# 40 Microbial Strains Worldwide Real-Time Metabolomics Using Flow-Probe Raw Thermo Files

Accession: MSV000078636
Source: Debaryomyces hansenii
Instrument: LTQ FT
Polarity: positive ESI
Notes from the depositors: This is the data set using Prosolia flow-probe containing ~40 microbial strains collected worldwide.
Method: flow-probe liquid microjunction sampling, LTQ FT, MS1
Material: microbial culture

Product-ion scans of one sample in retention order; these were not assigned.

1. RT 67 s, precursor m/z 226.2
mz,intensity
69.9,5
90.8,5
129.0,9
158.8,100
161.8,21
164.9,6
167.0,8
181.0,4
186.9,8
197.0,6
198.1,5
199.1,4
206.9,44
208.0,13
209.0,79
209.9,28
210.9,6
212.0,6

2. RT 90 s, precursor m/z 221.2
mz,intensity
72.8,7
146.9,11
154.9,5
156.8,8
159.0,10
159.9,7
161.0,4
162.0,8
162.9,11
164.9,6
176.9,100
178.0,6
193.1,3
194.9,16
201.9,7
202.9,25
204.0,8
205.0,4

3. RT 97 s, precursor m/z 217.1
mz,intensity
80.7,100
90.7,14
148.7,9
158.8,5
198.9,13

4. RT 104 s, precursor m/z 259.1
mz,intensity
103.9,12
140.0,4
140.9,6
154.8,100
167.8,4
198.8,67
199.9,29
200.8,37
222.7,8
240.0,2
240.9,15
242.0,3

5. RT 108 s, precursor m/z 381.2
mz,intensity
191.1,16
210.0,14
254.7,77
260.0,16
263.9,25
264.9,45
311.9,17
312.8,86
320.0,17
320.9,39
321.9,44
322.8,100
324.0,23
337.0,12
344.9,29
362.0,59
362.9,89
364.1,25

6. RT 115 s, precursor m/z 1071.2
mz,intensity
952.5,31
953.5,39
954.4,51
1002.4,57
1011.5,45
1012.5,53
1013.7,31
1023.6,32
1024.6,37
1033.6,59
1034.5,66
1035.6,55
1046.7,59
1047.5,35
1048.2,26
1051.4,57
1052.3,100
1053.2,29

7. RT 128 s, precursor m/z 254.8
mz,intensity
80.8,6
123.0,2
138.8,5
154.9,3
172.9,3
186.8,37
194.0,20
195.0,18
196.0,6
196.7,100
211.0,4
212.1,2
236.0,3
237.0,18
238.1,2

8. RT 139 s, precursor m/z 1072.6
mz,intensity
954.5,38
955.5,42
956.4,58
1003.4,39
1004.3,55
1013.3,42
1014.5,33
1025.5,51
1026.6,37
1034.5,30
1035.5,63
1036.7,56
1047.9,52
1048.6,54
1049.1,29
1049.9,28
1053.3,100
1054.3,65

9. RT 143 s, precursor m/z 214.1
mz,intensity
69.8,10
96.7,57
98.7,31
129.0,17
147.0,8
154.0,7
154.9,13
156.9,22
169.0,11
170.0,5
171.0,15
172.1,8
172.9,7
185.0,17
186.0,11
194.8,98
195.9,100
197.0,40

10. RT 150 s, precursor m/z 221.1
mz,intensity
72.8,16
90.8,11
146.9,9
156.9,9
159.1,11
160.0,11
162.0,14
162.8,18
164.9,8
176.9,100
178.0,10
193.0,5
194.9,13
202.0,9
203.0,35
204.0,13
205.1,9
207.0,6

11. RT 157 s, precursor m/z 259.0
mz,intensity
80.8,4
82.8,3
103.9,13
133.9,2
140.9,6
154.8,67
167.8,8
191.0,3
198.8,100
199.9,55
200.7,71
215.1,2
222.9,7
240.0,4
240.9,19
242.0,6

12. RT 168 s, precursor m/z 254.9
mz,intensity
80.7,6
138.7,4
172.8,3
186.8,17
194.0,15
195.0,13
195.9,5
196.7,100
210.8,3
237.0,16
238.1,3

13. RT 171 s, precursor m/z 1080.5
mz,intensity
961.4,29
962.4,52
963.4,45
964.4,54
1011.0,34
1012.4,65
1021.3,49
1022.1,37
1033.2,39
1034.3,40
1043.4,71
1044.4,52
1046.0,24
1055.9,53
1056.8,87
1057.7,35
1061.0,97
1062.0,100

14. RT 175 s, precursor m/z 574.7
mz,intensity
273.1,45
448.8,22
455.8,32
456.8,85
457.9,46
458.8,73
505.9,20
506.7,50
512.3,21
514.8,33
515.9,54
516.8,69
536.7,30
537.9,28
538.8,100
555.7,32
556.6,54
558.3,19

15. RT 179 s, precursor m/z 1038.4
mz,intensity
920.5,51
921.5,48
922.4,72
969.4,53
970.4,58
979.1,45
980.0,50
990.9,31
991.7,47
992.5,42
1001.3,72
1002.4,78
1013.9,50
1014.5,41
1015.1,55
1019.0,100
1019.6,35
1020.3,54

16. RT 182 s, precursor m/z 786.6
mz,intensity
666.4,24
667.7,38
668.6,85
669.6,41
670.5,100
717.4,26
718.4,78
726.5,37
727.7,48
728.6,61
739.5,29
740.5,44
749.8,38
750.7,45
763.2,23
767.1,40
767.8,51
768.5,56

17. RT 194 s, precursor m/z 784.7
mz,intensity
665.7,26
666.5,85
667.7,32
668.5,100
715.6,17
716.6,36
724.3,53
725.5,40
726.5,61
737.7,17
738.6,29
747.6,42
748.7,37
761.5,14
765.4,36
766.1,18
766.6,30
767.4,17

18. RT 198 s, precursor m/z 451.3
mz,intensity
216.9,73
325.0,28
332.0,34
332.8,33
333.9,39
334.9,38
381.9,27
382.8,91
390.0,29
390.9,48
391.9,73
392.8,84
393.9,38
407.0,27
414.9,47
431.9,47
433.0,100
434.1,42

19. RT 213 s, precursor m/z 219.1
mz,intensity
80.8,6
82.7,100
90.7,15
120.0,2
150.8,10
158.9,43
175.9,6
177.0,8
200.0,2
200.9,21
202.0,7
203.0,4

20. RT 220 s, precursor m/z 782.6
mz,intensity
656.7,17
663.7,25
664.5,86
666.0,100
666.6,74
713.6,28
714.6,51
722.4,64
723.5,90
724.5,74
735.7,25
736.6,35
745.5,32
746.6,34
758.5,12
759.4,13
763.4,37
764.5,47

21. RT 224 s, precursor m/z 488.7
mz,intensity
254.7,29
256.8,30
369.9,15
370.8,53
371.9,15
372.7,100
419.8,20
420.7,40
427.9,11
428.9,24
429.9,42
430.8,58
431.9,13
451.9,20
452.8,17
470.0,36
471.0,64
472.1,12

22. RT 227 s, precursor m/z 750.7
mz,intensity
496.3,79
570.5,39
588.5,32
624.6,34
625.4,48
631.7,38
632.7,58
633.7,58
634.6,72
681.7,34
682.6,81
691.7,41
692.6,49
704.6,44
713.7,43
714.6,80
731.6,48
732.6,100

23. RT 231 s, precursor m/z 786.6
mz,intensity
660.7,23
667.6,28
668.5,92
669.6,41
670.5,100
717.6,28
718.7,62
726.6,34
727.6,34
728.5,67
739.6,30
740.6,50
748.7,20
749.6,34
750.6,47
767.3,47
768.3,74
769.3,20

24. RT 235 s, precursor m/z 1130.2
mz,intensity
1012.4,67
1014.2,100
1060.3,52
1061.2,51
1062.3,71
1071.4,54
1072.2,63
1082.5,53
1083.5,84
1084.5,44
1092.3,48
1093.3,79
1094.3,60
1106.2,100
1107.2,64
1110.8,81
1111.5,54
1112.3,74

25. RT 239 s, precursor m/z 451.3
mz,intensity
216.9,47
332.0,26
332.8,30
333.9,22
334.9,33
381.9,27
382.8,68
390.0,24
390.9,38
391.9,62
392.8,80
393.9,25
404.9,26
406.9,20
414.8,61
432.0,50
433.0,100
434.2,31

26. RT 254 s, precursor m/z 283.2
mz,intensity
164.9,9
214.0,47
214.9,46
222.9,30
224.8,28
226.0,10
237.0,10
238.9,11
239.9,18
240.9,10
242.8,10
244.8,52
246.8,58
264.1,11
264.9,100
265.9,39
267.0,45
268.1,12

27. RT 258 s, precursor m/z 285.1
mz,intensity
169.8,8
216.8,13
224.8,3
226.0,4
227.0,5
246.9,4
265.9,4
266.9,15
268.0,6
268.9,100

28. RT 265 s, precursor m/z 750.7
mz,intensity
496.3,69
570.5,33
624.6,40
625.5,50
631.7,35
632.7,66
633.7,58
634.7,79
681.6,34
682.6,67
691.7,33
692.6,57
704.7,47
713.7,44
714.6,72
731.5,46
732.5,100
733.6,33

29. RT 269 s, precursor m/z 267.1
mz,intensity
133.9,9
135.9,27
149.9,5
150.9,8
198.7,100
200.0,7
203.0,20
206.8,25
208.8,63
210.0,7
226.8,10
248.1,9
248.9,38
249.9,15
250.9,49
251.9,10
252.9,11
266.9,7

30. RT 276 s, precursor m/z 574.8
mz,intensity
273.1,53
448.7,27
455.7,40
456.8,90
457.8,58
458.7,89
505.8,24
506.7,68
512.3,23
514.8,33
515.9,65
516.8,82
536.7,27
537.8,29
538.7,100
555.9,55
556.7,61
558.3,24

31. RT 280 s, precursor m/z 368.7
mz,intensity
232.8,7
250.9,10
252.9,17
300.0,11
300.9,29
307.9,16
308.8,46
309.9,66
310.9,100
311.9,23
322.9,8
324.9,9
326.9,7
332.9,28
334.0,8
350.0,42
351.0,60
352.1,14

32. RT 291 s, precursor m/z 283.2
mz,intensity
164.8,9
213.9,34
214.8,34
223.0,27
224.8,25
226.0,9
237.0,7
239.0,7
239.9,10
242.9,8
244.8,41
246.8,44
264.0,9
264.9,100
265.9,35
266.9,41
268.1,12
282.9,8

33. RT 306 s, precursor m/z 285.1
mz,intensity
169.8,8
216.8,12
226.0,3
226.9,4
246.9,4
266.0,6
266.9,15
268.0,7
268.9,100

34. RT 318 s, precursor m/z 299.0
mz,intensity
161.9,48
180.8,33
186.8,11
230.0,14
230.9,22
232.0,12
238.9,25
240.9,37
242.0,11
254.0,16
254.9,19
256.9,13
260.8,11
262.9,15
271.1,9
280.0,21
280.9,100
282.0,13

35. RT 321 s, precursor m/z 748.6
mz,intensity
622.6,30
623.5,76
624.5,26
625.5,28
629.7,26
630.6,69
631.7,70
632.7,100
679.6,31
680.6,60
689.6,38
690.6,61
702.5,42
710.6,26
711.7,31
712.6,84
729.5,46
730.6,66

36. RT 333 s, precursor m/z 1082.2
mz,intensity
964.4,70
965.4,44
966.4,58
1012.6,38
1014.4,65
1023.3,45
1024.4,39
1034.6,54
1035.5,51
1036.3,64
1044.4,46
1045.3,68
1046.3,64
1057.7,53
1058.5,67
1062.8,100
1063.7,78
1064.6,44

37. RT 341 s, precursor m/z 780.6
mz,intensity
644.6,9
654.7,11
661.6,11
662.5,47
663.6,13
664.4,100
711.6,15
712.6,30
720.1,14
721.3,58
722.3,60
733.5,10
734.6,21
743.6,15
744.7,17
761.3,20
762.4,28
763.4,10

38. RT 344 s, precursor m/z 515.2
mz,intensity
395.8,14
396.8,41
397.9,32
398.8,52
399.9,21
445.9,21
446.7,44
447.8,18
454.8,36
455.9,27
456.8,100
458.0,32
476.7,15
478.0,15
478.7,66
496.0,21
496.9,45
498.1,14

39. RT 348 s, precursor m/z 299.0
mz,intensity
162.0,28
163.0,11
180.9,24
230.0,8
230.9,15
232.0,9
238.9,23
240.9,40
241.9,8
254.0,12
254.9,14
256.8,8
260.8,9
262.9,13
271.1,7
280.0,18
280.9,100
282.1,10

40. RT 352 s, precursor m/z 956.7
mz,intensity
780.4,70
782.4,98
838.5,71
839.5,75
840.5,74
887.5,60
888.5,83
897.3,61
898.4,69
909.6,84
910.6,100
919.5,75
920.6,90
933.2,53
934.0,49
937.0,88
937.6,50
938.4,97

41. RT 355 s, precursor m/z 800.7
mz,intensity
664.6,20
674.5,36
681.7,28
682.5,73
683.6,42
684.5,89
731.4,31
732.5,100
740.3,31
741.5,49
742.5,68
753.6,28
754.6,53
763.6,34
764.7,41
777.6,20
781.4,56
782.5,69

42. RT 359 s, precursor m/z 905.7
mz,intensity
623.4,74
778.2,32
786.4,46
788.5,78
790.6,35
836.4,94
837.5,32
838.5,57
846.4,48
847.5,33
858.4,100
859.6,47
868.4,48
870.5,31
881.4,37
882.8,46
886.4,69
887.5,56

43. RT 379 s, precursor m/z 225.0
mz,intensity
96.7,20
98.7,25
156.9,3
161.9,5
164.8,35
166.9,2
195.0,2
197.1,3
206.0,4
206.9,33
208.0,5
208.9,100
210.9,43
212.9,2
224.9,5

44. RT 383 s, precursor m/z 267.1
mz,intensity
133.9,7
135.9,26
150.0,6
150.9,10
198.8,100
199.9,6
203.1,18
206.8,26
208.8,58
210.0,10
226.7,9
248.0,9
248.9,44
249.9,19
250.9,55
251.9,15
252.9,14
266.9,7

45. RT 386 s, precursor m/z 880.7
mz,intensity
761.3,30
762.4,54
763.5,73
764.5,76
765.6,38
811.5,45
812.5,83
821.5,51
822.5,63
833.5,41
834.5,72
843.1,29
843.7,33
844.5,69
856.9,48
861.5,55
862.4,100
863.5,31

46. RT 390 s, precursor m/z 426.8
mz,intensity
301.2,26
308.8,47
309.8,23
310.9,79
358.0,17
358.9,60
366.1,24
366.9,42
367.9,55
368.8,100
370.0,21
380.9,13
388.9,12
390.0,20
390.9,35
407.9,40
408.8,83
410.0,20

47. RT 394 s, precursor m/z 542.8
mz,intensity
404.3,31
416.8,24
423.8,30
424.8,60
425.9,59
426.7,100
473.8,34
474.7,69
483.1,89
483.9,67
484.8,68
485.9,31
496.8,34
505.9,43
506.8,41
523.2,33
523.9,51
524.9,85

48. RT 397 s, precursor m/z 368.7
mz,intensity
134.9,8
232.8,19
250.9,8
252.9,18
300.0,21
301.0,37
307.9,15
308.8,43
309.9,50
310.8,100
312.0,21
322.9,11
324.0,8
325.0,11
332.9,23
349.9,39
350.9,65
352.0,18

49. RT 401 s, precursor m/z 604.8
mz,intensity
265.1,39
468.7,10
478.7,15
485.8,17
486.6,38
487.8,24
488.6,100
535.8,19
536.7,42
544.7,11
545.7,28
546.7,50
547.8,12
567.8,18
568.8,16
585.6,24
586.3,12
586.8,25

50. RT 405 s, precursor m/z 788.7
mz,intensity
662.6,36
669.7,26
670.6,81
671.7,68
672.6,100
719.6,34
720.6,93
728.5,29
729.6,32
730.5,72
731.7,23
741.6,34
742.6,62
751.6,36
752.6,55
769.1,38
769.8,31
770.5,75

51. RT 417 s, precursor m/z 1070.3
mz,intensity
951.9,61
952.6,33
953.4,52
954.4,100
1001.4,50
1002.4,80
1010.5,31
1011.4,47
1012.3,60
1023.5,65
1024.4,76
1033.3,70
1034.2,64
1046.1,62
1046.9,67
1050.7,29
1051.3,92
1052.3,98

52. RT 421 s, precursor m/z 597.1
mz,intensity
460.8,25
470.7,29
477.8,26
478.8,62
479.8,81
480.8,99
481.9,44
528.6,100
537.8,47
538.8,99
539.9,33
550.8,25
553.0,25
559.9,32
560.8,54
578.6,99
579.5,51
580.3,39

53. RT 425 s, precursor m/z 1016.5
mz,intensity
782.4,50
898.5,63
899.5,61
900.6,63
946.6,53
947.5,61
948.4,96
956.5,45
958.4,72
968.6,36
969.4,80
970.5,93
980.5,70
992.7,72
993.7,35
996.5,47
997.4,100
998.3,66

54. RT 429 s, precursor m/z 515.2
mz,intensity
395.9,16
396.9,28
397.9,24
398.8,56
399.9,21
445.8,18
446.7,39
454.8,35
455.9,40
456.8,100
457.9,33
476.8,19
477.9,13
478.7,76
487.4,17
496.0,29
496.9,52
498.1,18

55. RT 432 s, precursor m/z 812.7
mz,intensity
693.7,38
694.5,50
695.6,75
696.6,86
697.7,42
743.6,28
744.5,100
752.5,50
753.6,57
754.5,54
755.5,30
765.7,42
766.6,70
774.5,22
775.7,57
776.6,57
793.4,56
794.4,96

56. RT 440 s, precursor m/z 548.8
mz,intensity
298.4,13
422.8,11
430.7,76
431.9,31
432.6,100
433.8,14
479.7,13
480.7,36
488.8,15
489.8,33
490.7,53
492.0,15
511.9,21
512.8,36
513.9,11
529.6,20
530.6,56
531.7,24

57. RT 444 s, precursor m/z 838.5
mz,intensity
719.6,34
720.6,56
721.6,57
722.6,78
769.5,33
770.5,80
778.3,60
779.4,100
780.4,98
781.4,38
791.6,44
792.5,60
799.4,22
800.5,21
801.5,72
802.6,56
819.4,71
820.4,86

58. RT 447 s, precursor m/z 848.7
mz,intensity
721.8,26
722.7,29
729.7,35
730.6,40
731.7,64
732.6,65
733.5,32
779.5,46
780.5,98
789.6,56
790.6,56
801.6,47
802.5,74
811.6,36
812.5,69
829.5,64
830.5,100
831.5,27

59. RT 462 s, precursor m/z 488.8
mz,intensity
370.8,6
372.8,23
401.0,18
420.0,8
420.8,36
427.9,6
429.0,10
429.9,23
430.9,23
432.0,6
441.9,8
442.9,13
445.0,13
451.9,21
452.8,19
469.9,57
471.0,100
472.1,12

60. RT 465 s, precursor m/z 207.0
mz,intensity
80.7,100
120.7,6
146.9,44
161.1,6
162.0,11
162.9,22
164.0,7
177.0,9
178.0,9
179.0,23
180.0,10
181.0,4
188.0,25
188.9,72
190.0,22
191.0,69
192.0,26
193.1,19

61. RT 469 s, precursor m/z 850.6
mz,intensity
666.5,52
667.6,26
668.5,16
689.3,19
781.7,25
782.6,30
791.5,46
793.6,18
803.5,47
804.6,55
813.3,32
813.9,28
814.7,47
826.4,18
831.4,100
832.1,96
832.7,71
833.5,50

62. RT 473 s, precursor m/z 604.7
mz,intensity
247.3,25
265.2,100
321.3,26
339.3,18
505.4,22
529.5,20
535.8,18
536.8,23
545.7,27
546.8,26
557.9,17
558.9,21
561.0,15
567.9,24
568.9,24
585.6,67
586.2,29
587.0,71

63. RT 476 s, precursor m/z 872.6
mz,intensity
689.5,16
803.5,25
804.5,100
812.4,22
813.4,48
814.5,23
824.7,20
825.6,53
826.7,41
827.8,17
832.9,17
834.7,26
835.7,42
836.8,38
848.4,20
852.7,33
853.6,89
854.6,78

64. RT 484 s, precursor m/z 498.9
mz,intensity
259.0,24
378.9,4
382.0,12
400.1,7
400.9,12
429.9,4
430.8,5
436.9,7
438.0,4
438.9,5
440.0,6
440.9,5
454.0,4
455.0,6
462.8,6
479.9,100
480.9,68
482.1,4

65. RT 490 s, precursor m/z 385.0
mz,intensity
164.8,22
169.8,12
236.9,73
244.9,19
252.1,21
259.0,8
280.0,10
294.0,7
315.9,7
322.9,9
324.9,21
326.0,29
338.0,10
340.1,9
341.1,10
365.9,100
367.0,41
368.1,11

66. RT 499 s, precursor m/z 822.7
mz,intensity
639.5,15
675.0,7
717.9,7
718.8,12
723.9,10
730.9,5
760.9,5
762.4,25
763.3,100
764.6,10
772.4,10
773.3,7
777.8,5
778.8,23
791.5,6
803.2,20
804.2,22
805.1,5

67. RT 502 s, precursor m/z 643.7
mz,intensity
361.3,24
496.0,17
497.9,21
537.9,24
539.0,25
545.0,34
545.9,22
580.0,27
580.9,28
581.9,22
582.9,23
593.3,17
594.2,37
598.9,24
624.0,23
624.9,100
626.0,72
626.9,31

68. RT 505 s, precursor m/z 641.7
mz,intensity
495.0,7
536.9,5
537.9,19
542.8,34
543.9,8
578.8,6
580.0,19
580.9,5
591.9,4
592.4,4
595.9,4
597.0,5
598.0,4
604.8,7
622.2,12
622.8,100
623.8,28
625.0,6

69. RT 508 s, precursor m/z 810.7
mz,intensity
626.5,9
662.9,3
678.7,5
705.9,4
711.8,13
741.8,2
749.3,12
750.4,100
751.6,7
765.3,2
766.0,4
791.6,28
792.2,8
793.0,7

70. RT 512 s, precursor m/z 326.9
mz,intensity
103.9,10
164.8,11
175.0,21
180.9,20
186.8,100
196.0,12
206.0,14
214.0,8
226.9,7
239.0,17
267.0,8
281.0,17
282.1,11
283.0,10
284.0,15
307.9,22
309.0,31
310.0,37

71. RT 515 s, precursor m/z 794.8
mz,intensity
683.8,60
684.8,14
690.0,14
696.0,36
704.8,14
725.8,12
732.9,30
734.2,50
735.4,73
736.4,19
745.2,24
749.8,40
750.9,19
757.7,17
771.8,27
775.4,78
776.0,46
776.7,100

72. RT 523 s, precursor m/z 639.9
mz,intensity
540.9,9
542.0,17
542.8,31
570.8,14
571.9,11
572.9,7
576.8,10
579.0,11
580.9,10
592.9,8
594.0,10
595.0,15
602.8,10
603.9,9
604.9,7
620.7,31
621.8,82
622.8,100

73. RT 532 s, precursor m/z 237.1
mz,intensity
132.8,100
133.8,4
146.8,6
174.9,3
176.7,22
190.8,10
218.9,24
219.9,3

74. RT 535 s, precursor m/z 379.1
mz,intensity
186.8,55
198.9,34
258.9,18
260.0,8
274.8,58
280.9,29
286.9,12
288.9,20
298.8,16
316.9,91
318.0,8
318.9,10
320.0,6
332.8,6
334.1,8
359.9,19
360.9,100
362.0,20
